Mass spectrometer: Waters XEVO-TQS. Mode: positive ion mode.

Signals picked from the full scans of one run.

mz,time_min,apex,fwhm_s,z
657.362,8.45,1.2e8,92,-
657.298,8.45,1.2e8,92,-
700.384,8.45,1.2e8,20,-
700.255,8.45,1.2e8,16,-
700.576,8.45,1.2e8,18,-
657.426,8.45,1.2e8,90,-
655.890,8.45,1.1e8,88,-
700.191,8.45,1.1e8,18,-
700.640,8.45,1.1e8,10,-
700.127,8.45,1.1e8,20,-
611.908,8.45,1.1e8,14,-
700.063,8.45,1.0e8,37,-
657.554,8.45,1.0e8,71,-
700.704,8.45,9.8e7,8,-
657.490,8.45,9.7e7,90,-
657.618,8.45,9.6e7,55,-
699.999,8.45,9.2e7,27,-
535.979,8.55,1.3e8,8,-
536.107,8.55,1.3e8,8,-
536.171,8.55,1.3e8,8,-
536.043,8.55,1.3e8,8,-
535.915,8.55,1.3e8,8,-
536.235,8.55,1.3e8,8,-
360.102,8.58,1.3e8,165,-
145.208,8.75,1.3e8,175,-
659.091,8.75,1.3e8,6,-
659.155,8.75,1.1e8,6,-
659.027,8.75,1.1e8,6,-
658.963,8.75,1.0e8,8,-
658.899,8.75,9.3e7,14,-
549.039,8.79,1.3e8,10,-
549.167,8.79,1.3e8,8,-
549.231,8.79,1.3e8,8,-
549.295,8.79,1.3e8,10,-
549.359,8.79,1.3e8,10,-
549.423,8.79,1.3e8,10,-
549.551,8.79,1.3e8,10,-
549.615,8.79,1.3e8,10,-
549.679,8.79,1.3e8,10,-
549.743,8.79,1.3e8,8,-
549.807,8.79,1.3e8,8,-
549.871,8.79,1.3e8,8,-
549.935,8.79,1.3e8,8,-
549.999,8.79,1.3e8,8,-
571.063,8.79,1.3e8,10,-
571.127,8.79,1.3e8,6,-
572.087,8.79,1.3e8,6,-
572.151,8.79,1.3e8,8,-
572.279,8.79,1.3e8,8,-
549.487,8.82,1.3e8,10,-
595.967,8.85,1.3e8,12,-
728.680,8.85,1.3e8,8,-
728.616,8.85,1.3e8,8,-
728.488,8.85,1.3e8,8,-
728.424,8.85,1.3e8,8,-
728.360,8.85,1.3e8,8,-
728.232,8.85,1.3e8,8,-
728.168,8.85,1.3e8,8,-
728.296,8.85,1.3e8,8,-
728.552,8.85,1.3e8,8,-
552.112,8.85,1.3e8,10,-
552.048,8.85,1.2e8,10,-
595.903,8.85,1.2e8,12,-
551.984,8.85,1.2e8,10,-
551.920,8.85,1.0e8,10,-
361.383,9.06,1.3e8,169,-
360.422,9.06,1.3e8,169,-
359.462,9.06,1.3e8,169,-
145.016,9.16,1.3e8,175,-
145.080,9.19,1.3e8,175,-
145.144,9.19,1.3e8,175,-
361.383,9.19,1.3e8,169,-
144.824,9.23,1.3e8,175,-
144.888,9.23,1.3e8,175,-
144.952,9.23,1.3e8,175,-
361.447,9.23,1.3e8,165,-
144.632,9.33,1.3e8,175,-
144.696,9.33,1.3e8,175,-
144.760,9.33,1.3e8,175,-
144.504,9.33,1.3e8,169,-
144.568,9.33,1.3e8,175,-
145.080,9.33,1.3e8,175,-
145.144,9.33,1.3e8,175,-
145.208,9.33,1.3e8,175,-
145.272,9.33,1.3e8,169,-
147.258,9.36,1.3e8,20,-
147.194,9.36,1.3e8,22,-
145.336,9.36,1.3e8,169,-
146.873,9.36,1.3e8,24,-
146.937,9.36,1.3e8,169,-
147.001,9.36,1.3e8,169,-
147.065,9.36,1.3e8,27,-
147.130,9.36,1.3e8,27,-
146.553,9.36,1.3e8,20,-
146.617,9.36,1.3e8,20,-
146.681,9.36,1.3e8,22,-
146.745,9.36,1.3e8,22,-
146.809,9.36,1.3e8,22,-
145.400,9.36,1.3e8,12,-
147.322,9.36,1.3e8,12,-
182.926,9.36,1.3e8,8,-
183.054,9.36,1.2e8,8,-
182.990,9.36,1.2e8,8,-
183.118,9.36,1.2e8,8,-
182.798,9.36,1.2e8,8,-
182.862,9.36,1.1e8,8,-
146.425,9.36,1.1e8,10,-
182.734,9.36,1.1e8,8,-
183.182,9.36,1.1e8,8,-
183.246,9.36,1.0e8,8,-
182.670,9.36,1.0e8,8,-
141.942,9.36,1.0e8,8,-
182.606,9.36,9.9e7,8,-
141.878,9.36,9.8e7,8,-
141.814,9.36,9.7e7,8,-
142.006,9.36,9.4e7,8,-
141.686,9.36,9.4e7,8,-
141.750,9.36,9.2e7,8,-
144.440,9.40,1.3e8,20,-
146.489,9.40,1.3e8,12,-
